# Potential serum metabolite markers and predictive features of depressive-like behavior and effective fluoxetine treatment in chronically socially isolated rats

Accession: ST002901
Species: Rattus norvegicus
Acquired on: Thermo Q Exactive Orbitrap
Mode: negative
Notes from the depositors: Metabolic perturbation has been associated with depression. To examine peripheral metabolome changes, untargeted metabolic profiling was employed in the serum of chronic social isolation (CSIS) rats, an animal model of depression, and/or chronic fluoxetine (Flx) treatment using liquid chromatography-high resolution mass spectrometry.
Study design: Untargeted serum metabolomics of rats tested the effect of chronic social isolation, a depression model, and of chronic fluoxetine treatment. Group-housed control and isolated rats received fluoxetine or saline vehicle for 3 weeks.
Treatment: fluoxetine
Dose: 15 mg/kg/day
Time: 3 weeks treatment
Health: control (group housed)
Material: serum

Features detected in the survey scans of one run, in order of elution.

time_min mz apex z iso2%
30.72 92.9287 1.7e5 - -
30.72 94.9258 1.1e5 - -
30.72 125.9301 2.8e4 - -
30.78 116.9299 1.3e5 - -
30.78 75.0090 1.1e5 - -
30.78 89.0158 1.2e4 - -
30.78 89.0341 9.6e3 - -
30.83 92.0352 2.3e5 - -
30.83 89.0137 8.0e3 - -
30.89 115.9221 1.0e5 - -
30.89 137.0257 2.1e4 - -
30.95 91.0043 3.0e5 - -
30.95 86.0002 2.5e5 - -
31.01 89.0280 7.3e4 - -
31.24 91.0043 3.6e5 - -
31.24 135.9721 4.3e4 - -
31.24 89.0481 1.5e4 - -
31.30 87.0094 3.2e5 - -
31.30 83.0255 1.1e5 - -
31.30 96.0099 6.3e4 - -
31.30 138.0320 4.0e4 - -
31.35 86.0002 3.1e5 - -
31.35 134.8959 1.3e5 - -
31.35 115.9220 1.1e5 - -
31.35 75.0090 1.1e5 - -
31.35 66.0097 1.1e5 - -
31.35 89.0224 6.9e4 - -
31.35 120.9025 6.1e4 - -
31.35 144.9246 5.4e4 - -
31.35 125.9301 2.9e4 - -
31.35 179.0359 9.7e3 - -
31.47 87.0093 3.0e5 - -
31.47 138.0320 3.6e4 - -
31.53 92.0351 2.0e5 - -
31.71 103.0411 5.4e4 - -
31.77 91.0043 3.3e5 - -
31.77 83.0255 9.3e4 - -
31.83 66.0097 7.8e4 - -
32.06 103.0411 5.3e4 - -
32.06 61.9865 9.5e3 - -
32.13 115.9220 1.0e5 - -
32.13 75.0090 7.9e4 - -
32.36 86.0002 2.3e5 - -
32.36 89.0029 1.4e4 - -
32.60 115.9220 1.1e5 - -
32.78 125.9301 2.3e4 - -
